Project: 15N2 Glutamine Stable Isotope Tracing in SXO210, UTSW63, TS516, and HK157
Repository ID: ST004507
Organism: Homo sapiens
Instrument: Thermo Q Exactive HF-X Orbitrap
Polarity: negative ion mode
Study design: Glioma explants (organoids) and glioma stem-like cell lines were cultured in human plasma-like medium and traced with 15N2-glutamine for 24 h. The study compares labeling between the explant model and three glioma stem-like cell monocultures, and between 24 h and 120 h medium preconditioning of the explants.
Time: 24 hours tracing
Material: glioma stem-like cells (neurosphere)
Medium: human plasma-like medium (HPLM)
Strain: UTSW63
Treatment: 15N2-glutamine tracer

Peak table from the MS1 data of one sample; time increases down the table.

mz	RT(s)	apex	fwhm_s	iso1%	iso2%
246.890	154	5.2e4	76	-	-
110.981	154	3.5e4	8	-	-
212.027	156	8.6e4	57	-	-
168.999	156	4.5e4	14	-	-
241.083	156	4.1e4	26	-	-
125.025	157	2.1e5	25	-	-
166.016	157	6.7e4	13	-	-
109.025	157	5.9e4	11	-	-
212.874	157	4.9e4	60	-	-
385.112	157	4.9e4	53	-	-
137.029	157	3.8e4	29	-	-
393.060	157	3.4e4	14	-	-
154.936	158	5.2e4	73	-	-
114.980	158	4.2e4	33	-	-
114.936	159	2.1e5	152	-	-
173.963	159	1.3e5	104	-	-
150.947	159	6.3e4	47	-	-
235.011	159	3.3e4	12	-	-
212.016	160	1.5e5	18	-	-
135.045	160	6.3e4	18	-	-
114.010	160	6.0e4	22	-	-
117.055	160	4.3e4	18	-	-
243.016	160	4.3e4	9	-	-
170.019	160	3.8e4	16	-	-
115.003	160	3.7e4	18	-	-
171.031	160	3.4e4	9	-	-
99.045	160	3.3e4	9	-	-
298.156	160	3.2e4	23	-	-
160.015	161	2.1e5	13	-	-
94.963	161	1.7e5	14	-	-
116.934	161	1.1e5	91	-	-
135.921	161	1.0e5	108	-	-
214.939	161	1.0e5	88	-	-
214.145	161	6.4e4	32	-	-
384.830	161	5.0e4	75	-	-
145.050	161	4.8e4	104	-	-
198.013	161	4.6e4	63	-	-
124.973	163	2.0e5	29	-	-
131.035	163	4.2e4	81	-	-
132.946	163	3.5e4	51	-	-
197.958	164	3.9e4	44	-	-
230.913	164	3.8e4	68	-	-
144.002	164	3.2e4	11	-	-
185.014	165	7.1e4	11	-	-
162.982	165	3.8e4	33	-	-
261.016	165	3.6e4	12	-	-
211.965	166	1.2e5	5	-	-
160.969	166	4.4e4	44	-	-
192.005	166	3.7e4	35	-	-
137.029	166	3.6e4	23	-	-
222.053	166	3.4e4	13	-	-
269.212	166	3.3e4	26	-	-
109.025	167	6.7e4	22	-	-
158.126	167	3.8e4	14	-	-
230.916	167	3.4e4	18	-	-
143.021	167	3.3e4	5	-	-
127.040	167	3.2e4	11	-	-
92.928	168	1.6e5	128	-	-
212.078	168	1.6e5	22	-	-
187.097	168	6.9e4	29	-	-
131.071	168	4.5e4	43	-	-
94.005	168	3.6e4	25	-	-
135.974	168	3.5e4	12	-	-
124.991	168	3.0e4	18	-	-
185.005	168	3.0e4	7	-	-
105.920	170	2.0e5	9	-	-
103.921	170	1.0e5	8	-	-
136.044	170	7.0e4	22	-	-
73.041	170	6.6e4	28	-	-
77.014	170	4.6e4	7	-	-
164.978	170	3.6e4	29	-	-
257.924	170	3.4e4	13	-	-
136.012	170	3.3e4	9	-	-
111.937	171	3.7e4	14	-	-
192.957	172	2.5e5	110	-	-
224.013	172	4.2e4	23	-	-
305.215	172	3.6e4	29	-	-
101.981	173	9.1e4	69	-	-
73.018	173	4.7e4	12	-	-
80.012	173	3.7e4	9	-	-
184.984	173	3.5e4	16	-	-
151.015	173	3.1e4	13	-	-
292.916	173	3.0e4	15	-	-
209.932	173	3.0e4	19	-	-
94.998	174	1.8e5	16	-	-
224.861	174	8.4e4	18	-	-
190.895	174	6.6e4	85	-	-
185.057	174	6.2e4	25	-	-
164.049	174	4.9e4	34	-	-
162.960	174	4.6e4	44	-	-
164.984	174	4.3e4	13	-	-
135.974	174	4.3e4	9	-	-
71.014	174	4.3e4	32	-	-
168.066	175	1.1e5	22	-	-
166.016	175	7.3e4	16	-	-
269.043	175	4.4e4	54	-	-
108.902	177	9.0e4	37	-	-
198.965	177	7.1e4	53	-	-
88.040	177	5.5e4	73	-	-
202.907	177	4.5e4	143	-	-
